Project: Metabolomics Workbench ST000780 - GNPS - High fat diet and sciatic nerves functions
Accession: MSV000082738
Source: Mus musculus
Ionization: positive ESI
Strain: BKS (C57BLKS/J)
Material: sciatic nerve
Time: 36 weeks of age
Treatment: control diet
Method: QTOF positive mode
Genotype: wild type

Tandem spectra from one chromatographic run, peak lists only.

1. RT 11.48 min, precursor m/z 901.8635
59.0633   16 / 184.0734   29 / 263.2358   17 / 265.2522   15 / 339.2886   13 / 601.5158   518 / 602.5195   1000 / 603.5290   252 / 604.5338   489 / 619.5992   56 / 645.6124   21 / 866.7650   19 / 884.7705   179

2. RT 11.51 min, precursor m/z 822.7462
239.2354   14 / 257.2459   13 / 521.4540   14 / 521.5233   13 / 522.4545   19 / 523.4708   156 / 535.5462   16 / 548.4725   23 / 549.4835   324 / 549.5582   840 / 550.4904   36 / 551.4965   273 / 563.5734   37 / 575.5059   12 / 577.5153   181 / 577.5916   28 / 805.7885   13 / 822.7478   1000

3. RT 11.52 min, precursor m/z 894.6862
577.5117   31 / 578.5192   65 / 579.5247   62 / 593.5836   111 / 594.5859   310 / 595.5905   318 / 619.5989   110 / 620.6021   364 / 621.6058   450 / 622.6210   41 / 623.6252   44 / 648.6394   19 / 649.6349   32 / 689.6451   16 / 711.6273   57 / 835.6136   98 / 877.8445   131 / 894.6882   1000

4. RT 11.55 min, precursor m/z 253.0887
59.0634   465 / 88.9384   25 / 114.9524   37 / 116.9688   774 / 134.9789   63 / 152.9895   28 / 193.0028   22 / 195.0367   1000 / 253.0899   108

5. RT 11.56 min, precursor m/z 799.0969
217.0181   611 / 393.0333   27 / 411.0459   1000 / 587.0424   12 / 587.0705   26 / 605.0724   356 / 799.0999   169

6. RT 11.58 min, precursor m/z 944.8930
59.0629   15 / 575.5008   95 / 601.5163   103 / 603.5317   65 / 617.5841   45 / 619.6003   20 / 629.5432   15 / 643.5892   14 / 645.6147   1000 / 647.6293   785 / 671.6292   168 / 673.6425   223 / 927.8672   261 / 941.8429   12 / 944.8895   901

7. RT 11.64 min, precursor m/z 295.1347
59.0644   10 / 88.9371   11 / 114.9549   15 / 116.9683   589 / 117.9722   11 / 134.9801   70 / 152.9904   26 / 195.0362   987 / 196.0380   61 / 237.0834   1000 / 295.1388   42

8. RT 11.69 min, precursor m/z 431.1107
116.9682   168 / 134.9781   29 / 152.9880   15 / 195.0359   728 / 237.0825   1000 / 431.1107   87

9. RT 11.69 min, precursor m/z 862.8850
519.5117   39 / 533.5276   86 / 535.5402   67 / 547.5436   29 / 561.5588   99 / 563.5002   75 / 563.5737   943 / 575.4971   25 / 575.5760   47 / 577.5175   37 / 577.5894   29 / 589.5214   38 / 589.5895   1000 / 591.5325   22 / 591.6059   329 / 603.5350   24 / 603.6053   27 / 845.8253   49

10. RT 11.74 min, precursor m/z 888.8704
59.0635   16 / 265.2517   17 / 533.5253   31 / 547.5405   16 / 561.5571   58 / 575.4995   14 / 589.5180   98 / 589.5880   892 / 591.5312   26 / 591.6039   44 / 601.5100   22 / 603.5309   51 / 603.6042   16 / 615.6034   31 / 617.6176   192 / 703.6523   50 / 871.8403   44 / 888.8646   1000

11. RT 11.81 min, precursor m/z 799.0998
217.0184   594 / 393.0313   27 / 411.0464   1000 / 587.0629   38 / 605.0709   298 / 799.0975   167

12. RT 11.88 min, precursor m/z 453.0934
217.0170   303 / 217.1057   11 / 258.2384   12 / 259.0641   1000 / 392.9852   14 / 453.0932   267

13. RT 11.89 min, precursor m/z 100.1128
53.0416   42 / 55.0576   1000 / 83.0876   712 / 100.1137   527

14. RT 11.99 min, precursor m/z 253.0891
59.0634   461 / 88.9378   27 / 114.9525   27 / 116.9686   775 / 134.9789   64 / 152.9898   28 / 193.0033   21 / 195.0364   1000 / 253.0896   107

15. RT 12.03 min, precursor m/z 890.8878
59.0631   67 / 533.5272   48 / 547.5406   123 / 561.5577   115 / 563.5748   40 / 575.5732   66 / 577.5197   56 / 589.5914   75 / 591.5310   193 / 591.6046   333 / 603.5302   98 / 603.6012   49 / 605.6187   53 / 617.5470   51 / 617.6202   200 / 619.6353   277 / 873.8642   36 / 890.8825   1000

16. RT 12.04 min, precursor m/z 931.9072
59.0626   95 / 100.1128   106 / 184.0734   78 / 602.5193   65 / 603.5292   328 / 604.5359   545 / 631.5615   464 / 632.5659   1000 / 633.5724   43 / 634.5811   61 / 849.6746   33 / 873.7111   742 / 914.8239   56

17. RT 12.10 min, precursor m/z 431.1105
116.9687   172 / 134.9798   32 / 152.9875   12 / 195.0361   699 / 237.0833   1000 / 413.1044   10 / 431.1126   73

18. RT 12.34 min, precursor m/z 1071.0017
547.4681   44 / 575.4996   158 / 601.5141   8 / 603.5298   47 / 771.7173   208 / 773.7322   84 / 797.7319   87 / 799.7477   178 / 825.7631   12 / 827.7795   7 / 1053.9683   34 / 1070.9960   1000

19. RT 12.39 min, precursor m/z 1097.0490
573.4849   271 / 601.5162   762 / 797.7334   897 / 799.7495   1000 / 825.7650   355 / 1061.9755   34 / 1079.9883   284 / 1093.4879   34

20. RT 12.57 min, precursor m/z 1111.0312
573.4850   12 / 601.5150   170 / 811.7484   199 / 813.7635   191 / 839.7776   15 / 1075.9945   5 / 1094.0017   49 / 1111.0283   1000

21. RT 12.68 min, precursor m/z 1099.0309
575.5006   99 / 603.5320   163 / 799.7488   375 / 801.7638   18 / 825.7639   23 / 827.7801   104 / 1082.0022   34 / 1095.4948   7 / 1099.0277   1000

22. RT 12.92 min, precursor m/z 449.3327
59.0628   657 / 116.9675   173 / 195.0342   562 / 196.0474   60 / 232.9845   88 / 239.0023   80 / 254.0972   69 / 255.0951   195 / 255.1960   138 / 301.0267   60 / 302.9889   75 / 329.0430   63 / 330.0140   63 / 368.3371   210 / 389.0206   68 / 389.2405   68 / 432.2914   72 / 449.3327   1000

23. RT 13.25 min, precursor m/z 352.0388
59.0630   57 / 100.1142   31 / 146.8743   162 / 148.8889   215 / 195.0350   85 / 204.9356   30 / 232.9185   42 / 232.9830   1000 / 237.0792   35 / 250.9925   161 / 266.9902   33 / 291.9591   65 / 292.0214   63 / 293.0029   683 / 311.0097   92 / 335.1927   33 / 335.2809   30 / 352.0431   160

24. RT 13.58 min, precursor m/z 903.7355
265.2516   14 / 576.5037   11 / 601.5155   19 / 602.5219   30 / 603.5309   486 / 604.5342   1000 / 605.5429   22 / 606.5486   28 / 718.6747   20 / 845.6707   13 / 886.7885   47 / 903.7288   312

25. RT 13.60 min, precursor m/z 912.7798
59.0626   34 / 457.1937   37 / 543.3149   123 / 561.3099   59 / 603.5197   26 / 615.5317   43 / 630.3240   30 / 630.3466   63 / 813.5367   30 / 825.5631   600 / 827.6965   27 / 830.7271   38 / 849.4241   31 / 850.8848   31 / 852.4743   58 / 865.5850   47 / 895.7599   59 / 912.7888   1000

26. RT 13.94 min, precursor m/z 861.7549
59.0630   60 / 184.0716   15 / 504.3412   13 / 562.4792   36 / 562.5334   16 / 564.4996   21 / 575.5062   22 / 576.5057   37 / 590.5256   14 / 602.5245   12 / 605.2795   12 / 662.6197   15 / 675.6241   73 / 676.6306   787 / 741.4591   18 / 774.5210   12 / 844.7361   12 / 861.7609   1000

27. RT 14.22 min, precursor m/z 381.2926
59.0638   14 / 104.9939   17 / 116.9685   13 / 195.0359   37 / 217.0178   74 / 218.9479   13 / 220.9138   17 / 238.9282   21 / 238.9993   1000 / 260.8908   14 / 260.9585   166 / 262.9821   16 / 303.9732   94 / 320.9479   157 / 321.0022   691 / 321.2062   30 / 363.9951   31 / 381.2975   743

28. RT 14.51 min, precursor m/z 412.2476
100.1134   220 / 146.8730   50 / 148.8884   94 / 217.0185   1000 / 218.0216   913 / 232.9828   646 / 250.9927   78 / 292.0232   73 / 293.0048   671 / 294.0070   34 / 311.0110   79 / 324.3264   302 / 338.3451   27 / 341.3583   30 / 352.0428   325 / 371.1625   111 / 395.3972   145 / 412.2466   222

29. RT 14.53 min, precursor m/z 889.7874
59.0629   67 / 575.4951   10 / 589.5223   20 / 590.5247   36 / 602.5219   12 / 603.5296   12 / 604.5340   23 / 605.5463   24 / 690.6396   18 / 703.6608   11 / 704.6644   108 / 726.0486   11 / 790.5567   11 / 802.5295   16 / 829.4866   20 / 853.5521   17 / 853.5721   15 / 889.7937   1000

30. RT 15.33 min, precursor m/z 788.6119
184.0734   165 / 185.0764   6 / 603.5323   150 / 786.0840   6 / 788.6084   1000

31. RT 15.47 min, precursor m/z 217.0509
54.9887   52 / 98.9767   992 / 130.9085   55 / 157.0206   72 / 158.0128   1000

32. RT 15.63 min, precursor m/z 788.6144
184.0730   171 / 185.0775   5 / 603.5322   151 / 788.6093   1000

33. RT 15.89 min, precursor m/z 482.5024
72.0823   10 / 116.9687   16 / 133.0883   14 / 177.1132   6 / 195.0361   65 / 196.0394   20 / 283.1759   43 / 288.1598   10 / 317.9604   11 / 374.9697   14 / 383.3395   9 / 394.4036   363 / 411.4318   31 / 422.0674   10 / 441.2975   110 / 465.3774   49 / 465.4785   211 / 482.5039   1000

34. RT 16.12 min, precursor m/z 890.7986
59.0633   66 / 550.6183   23 / 577.5087   16 / 591.5037   14 / 591.5359   108 / 617.5616   26 / 687.6167   15 / 691.6588   47 / 704.6607   30 / 705.6490   67 / 705.6772   42 / 743.4734   13 / 786.9834   14 / 803.5549   212 / 830.5089   35 / 830.7972   21 / 831.5675   21 / 890.8018   1000

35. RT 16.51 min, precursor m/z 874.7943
184.0728   19 / 575.5012   184 / 577.5177   69 / 601.5151   79 / 603.5331   71 / 689.6403   1000 / 857.7537   16

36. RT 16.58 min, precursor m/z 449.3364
59.0632   800 / 116.9688   80 / 195.0367   245 / 197.0384   59 / 238.9993   57 / 254.0940   69 / 254.9786   74 / 272.9797   111 / 285.0147   59 / 344.9771   64 / 345.0413   81 / 364.8953   83 / 366.9776   75 / 368.3369   192 / 388.9767   133 / 389.1306   60 / 390.9727   96 / 449.3414   1000

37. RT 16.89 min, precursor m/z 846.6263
184.0731   41 / 547.4689   62 / 549.4839   50 / 573.4825   47 / 575.5012   135 / 601.5240   14 / 661.6093   1000 / 788.6083   32 / 829.7195   13 / 846.6183   654

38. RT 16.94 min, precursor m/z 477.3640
59.0634   487 / 195.0359   357 / 217.0175   153 / 223.0266   67 / 254.8921   81 / 269.0367   112 / 283.2208   115 / 314.9847   63 / 345.0931   138 / 356.9202   146 / 356.9544   168 / 357.0031   56 / 372.9476   86 / 416.9828   382 / 417.0560   225 / 417.1817   61 / 460.2789   102 / 477.3673   1000

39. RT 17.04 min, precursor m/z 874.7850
184.0729   20 / 575.5011   172 / 577.5150   66 / 601.5168   83 / 603.5317   65 / 689.6392   1000 / 857.7542   14 / 874.7785   403

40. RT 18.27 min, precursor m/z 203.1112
82.9995   1000 / 96.0695   85 / 101.0092   981 / 101.9762   121 / 102.9677   80 / 111.0064   137 / 119.0201   84 / 125.0691   156 / 143.0179   385 / 143.0551   723 / 155.0846   98 / 161.0658   132 / 161.1014   72 / 162.0054   105 / 167.0803   109 / 185.0931   75 / 186.1128   70 / 203.1151   162

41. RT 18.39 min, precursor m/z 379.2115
98.9760   37 / 149.0230   56 / 154.9330   121 / 172.9446   59 / 196.9428   127 / 198.9570   50 / 214.9533   1000 / 216.9495   93 / 232.9651   52 / 256.9651   307 / 256.9989   117 / 257.9653   79 / 258.9635   466 / 260.9584   45 / 275.0117   40 / 298.9497   56 / 318.9535   45 / 318.9995   100

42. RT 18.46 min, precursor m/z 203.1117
59.0622   39 / 82.9991   1000 / 83.9984   74 / 101.0092   885 / 111.0051   125 / 119.0178   71 / 125.0234   63 / 125.0732   80 / 129.0719   51 / 143.0198   378 / 143.0553   670 / 155.0831   82 / 161.0359   57 / 161.0674   64 / 162.0062   46 / 167.0814   39 / 173.1006   51 / 185.0929   154

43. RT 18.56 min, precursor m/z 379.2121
98.9756   47 / 149.0239   45 / 154.9325   105 / 172.9445   58 / 196.9428   119 / 198.9580   44 / 214.9538   1000 / 216.9491   76 / 232.9650   56 / 256.9642   291 / 257.0025   106 / 257.9686   82 / 258.9615   448 / 275.0113   51 / 276.9708   36 / 280.0959   39 / 318.9643   40 / 319.0042   92

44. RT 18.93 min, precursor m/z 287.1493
59.0632   317 / 106.9655   887 / 113.0597   912 / 166.9880   519 / 167.0185   519 / 184.1687   265 / 194.9952   273 / 214.9608   318 / 227.0267   278 / 227.0472   442 / 234.1601   299 / 252.2022   1000 / 269.2170   321 / 270.1754   428 / 270.2167   981 / 270.2515   286 / 270.2794   393 / 287.1469   920
